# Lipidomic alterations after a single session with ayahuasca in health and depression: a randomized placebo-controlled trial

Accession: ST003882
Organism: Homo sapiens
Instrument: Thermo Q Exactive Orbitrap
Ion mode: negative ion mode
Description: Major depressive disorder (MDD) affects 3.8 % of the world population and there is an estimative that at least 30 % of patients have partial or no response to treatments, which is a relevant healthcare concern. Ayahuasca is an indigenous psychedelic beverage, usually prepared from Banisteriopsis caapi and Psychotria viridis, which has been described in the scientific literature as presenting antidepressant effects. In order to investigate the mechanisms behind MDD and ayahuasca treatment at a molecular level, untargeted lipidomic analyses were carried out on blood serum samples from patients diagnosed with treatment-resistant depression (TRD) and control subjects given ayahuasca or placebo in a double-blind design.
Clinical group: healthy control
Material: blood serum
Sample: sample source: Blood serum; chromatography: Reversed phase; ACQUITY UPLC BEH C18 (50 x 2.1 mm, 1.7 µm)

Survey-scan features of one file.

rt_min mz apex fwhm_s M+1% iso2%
8.30 475.253 9.8e4 5 - -
8.30 225.150 8.1e4 7 - -
8.31 253.217 2.2e5 98 - -
8.31 202.030 1.9e5 9 - -
8.31 446.260 1.2e5 7 - -
8.32 465.574 3.5e5 10 32 -
8.32 141.011 2.7e5 32 - -
8.32 239.129 1.4e5 24 - -
8.32 141.053 1.4e5 23 - -
8.32 283.192 1.1e5 10 - -
8.32 305.161 1.1e5 7 - -
8.33 203.030 1.6e5 10 - -
8.33 351.221 1.5e5 41 - -
8.33 360.977 1.5e5 24 - -
8.33 217.108 1.4e5 26 - -
8.33 466.433 1.3e5 21 - -
8.33 495.318 1.2e5 12 - -
8.33 173.082 1.2e5 9 - -
8.33 163.040 1.1e5 6 - -
8.33 375.166 1.1e5 12 - -
8.33 253.144 9.7e4 18 - -
8.33 271.192 8.4e4 10 - -
8.33 137.025 8.2e4 8 - -
8.33 592.321 7.6e4 7 - -
8.35 200.174 1.8e5 27 - -
8.35 438.277 1.5e5 19 - -
8.35 158.989 1.4e5 9 - -
8.35 586.334 1.1e5 3 - -
8.35 473.281 1.0e5 6 - -
8.36 300.081 1.7e5 54 - -
8.36 685.600 1.5e5 9 - -
8.36 300.263 1.4e5 7 - -
8.36 529.269 1.4e5 8 - -
8.36 264.946 1.4e5 9 - -
8.36 155.108 1.2e5 7 - -
8.36 116.080 1.1e5 14 - -
8.37 242.221 2.7e5 34 - -
8.37 542.301 2.6e5 51 - -
8.37 408.286 1.2e5 6 - -
8.37 229.144 1.1e5 12 - -
8.37 165.041 9.6e4 10 - -
8.37 287.045 8.6e4 7 - -
8.38 465.583 2.6e5 13 - -
8.38 466.265 2.1e5 21 - -
8.38 532.287 1.7e5 26 - -
8.38 229.108 1.3e5 7 - -
8.38 224.023 1.2e5 13 - -
8.38 289.129 9.3e4 7 - -
8.40 315.927 1.8e5 9 - -
8.40 624.236 1.6e5 39 - -
8.40 816.575 1.5e5 13 - -
8.40 203.030 1.4e5 7 - -
8.40 433.209 9.9e4 4 - -
8.40 148.970 9.5e4 4 - -
8.41 663.318 1.9e5 15 - -
8.41 537.488 1.8e5 13 - -
8.41 186.114 1.2e5 4 - -
8.41 315.181 1.1e5 7 - -
8.41 387.330 1.1e5 7 - -
8.41 112.002 1.1e5 44 - -
8.41 197.309 7.4e4 6 - -
8.42 341.196 1.6e5 9 - -
8.42 535.472 1.4e5 7 - -
8.42 844.591 1.3e5 41 - -
8.42 280.236 1.2e5 19 - -
8.42 440.250 1.1e5 3 - -
8.43 311.295 4.1e5 35 - -
8.43 465.566 2.0e5 18 - -
8.43 357.192 1.6e5 22 - -
8.43 173.118 1.5e5 44 - -
8.43 126.905 1.4e5 41 - -
8.43 127.040 1.4e5 23 - -
8.43 625.287 1.1e5 8 - -
8.43 141.092 1.1e5 42 - -
8.45 506.243 3.3e5 7 - -
8.45 481.222 1.7e5 6 - -
8.45 345.155 1.6e5 19 - -
8.45 157.994 1.1e5 4 - -
8.45 301.011 1.1e5 5 - -
8.45 149.061 9.4e4 6 - -
8.46 466.337 2.5e5 14 - -
8.46 241.145 1.6e5 26 - -
8.46 327.181 1.6e5 30 - -
8.46 466.577 1.5e5 10 - -
8.46 243.160 1.5e5 20 - -
8.46 731.477 1.5e5 12 - -
8.46 178.095 1.2e5 18 - -
8.47 503.213 3.2e5 6 - -
8.47 360.977 1.8e5 12 - -
8.47 647.511 1.6e5 21 - -
8.47 345.228 1.2e5 7 - -
8.47 408.869 1.0e5 5 - -
8.48 257.239 1.5e5 10 - -
8.48 593.516 1.1e5 4 - -
8.49 465.032 3.3e5 7 - -
8.49 141.011 3.1e5 7 - -
8.49 460.331 2.6e5 36 - -
8.49 401.219 1.7e5 38 - -
8.49 259.155 1.5e5 32 - -
8.49 301.166 1.3e5 4 - -
8.49 331.176 1.2e5 18 - -
8.51 267.233 1.9e5 45 - -
8.51 517.280 1.7e5 10 - -
8.51 123.902 1.6e5 23 - -
8.51 298.157 1.4e5 7 - -
8.51 487.209 1.3e5 16 - -
8.51 216.919 1.1e5 7 - -
8.52 693.302 1.7e5 5 - -
8.52 140.973 1.5e5 7 - -
8.52 291.008 1.4e5 15 - -
8.52 479.306 1.4e5 5 - -
8.52 333.156 1.1e5 5 - -
8.52 510.354 1.1e5 6 - -
8.52 545.228 1.1e5 5 - -
8.53 548.313 2.4e5 18 - -
8.53 174.992 1.9e5 17 - -
8.53 461.240 1.1e5 6 - -
8.53 112.002 8.4e4 8 - -
8.54 465.574 4.1e5 7 - -
8.54 446.261 1.7e5 18 - -
8.54 411.348 1.4e5 43 - -
8.54 209.004 1.4e5 19 - -
8.54 433.316 1.4e5 7 - -
8.54 415.198 1.1e5 7 - -
8.54 126.987 8.9e4 9 - -
8.55 659.550 3.4e5 26 - -
8.55 687.572 1.8e5 31 - -
8.55 418.914 1.8e5 35 - -
8.55 271.119 1.6e5 29 - -
8.55 127.040 1.3e5 7 - -
8.55 407.294 1.3e5 8 - -
8.55 495.442 1.1e5 7 - -
8.55 451.259 1.0e5 6 - -
8.55 159.102 8.5e4 8 - -
8.57 337.236 4.1e5 19 - -
8.57 438.278 1.7e5 20 - -
8.57 203.029 1.6e5 8 - -
8.57 141.062 1.5e5 29 - -
8.57 192.139 1.4e5 42 - -
8.57 532.286 1.2e5 6 - -
8.57 125.097 1.2e5 14 - -
8.58 465.234 2.0e5 4 - -
8.58 855.592 1.6e5 19 - -
8.58 225.150 1.0e5 9 - -
8.58 466.433 1.0e5 4 - -
8.59 686.569 3.8e5 53 - -
8.59 202.029 2.7e5 6 - -
8.59 168.030 1.9e5 13 - -
8.59 227.165 1.8e5 39 - -
8.59 140.972 1.7e5 51 - -
8.59 377.004 1.6e5 19 - -
8.59 116.080 1.1e5 12 - -
8.60 414.887 2.7e5 55 - -
8.60 315.145 1.8e5 4 - -
8.60 509.334 1.3e5 5 - -
8.60 389.182 9.7e4 7 - -
8.62 391.316 3.4e5 34 - -
8.62 387.026 3.1e5 51 - -
8.62 485.214 1.7e5 8 - -
8.62 162.020 1.6e5 12 - -
8.62 229.144 1.3e5 9 - -
8.62 341.196 1.2e5 4 - -
8.63 282.252 1.6e5 11 - -
8.63 763.589 1.5e5 6 - -
8.63 846.622 1.3e5 11 - -
8.64 465.584 3.2e5 12 - -
8.64 423.384 2.9e5 39 - -
8.64 216.918 1.8e5 70 - -
8.64 415.198 1.0e5 5 - -
8.64 134.865 1.0e5 6 - -
8.65 466.265 2.4e5 12 - -
8.65 463.293 1.9e5 23 - -
8.65 358.946 1.6e5 13 - -
8.65 216.989 1.6e5 13 - -
8.65 178.124 1.4e5 10 - -
8.65 173.118 1.4e5 9 - -
8.65 257.240 1.3e5 8 - -
8.65 375.166 1.2e5 12 - -
8.66 516.935 1.4e5 8 - -
8.66 291.008 1.4e5 6 - -
8.66 431.228 1.4e5 20 - -
8.68 531.285 4.0e5 50 - -
8.68 239.129 2.2e5 6 - -
8.68 201.077 1.5e5 15 - -
8.68 173.082 1.4e5 11 - -
8.68 200.945 1.4e5 8 - -
8.68 301.130 9.9e4 4 - -
8.69 492.246 2.4e5 47 - -
8.69 243.124 1.8e5 45 - -
8.69 660.554 1.8e5 11 - -
8.69 271.228 1.4e5 63 - -
8.69 229.108 1.2e5 11 - -
8.70 698.329 1.7e5 7 - -
8.70 259.119 1.2e5 20 - -
8.70 375.203 1.2e5 6 - -
8.71 407.265 2.6e5 31 - -
8.71 211.134 2.2e5 43 - -
8.71 180.067 2.2e5 29 - -
8.71 126.905 1.8e5 11 - -
8.71 298.247 1.5e5 9 - -
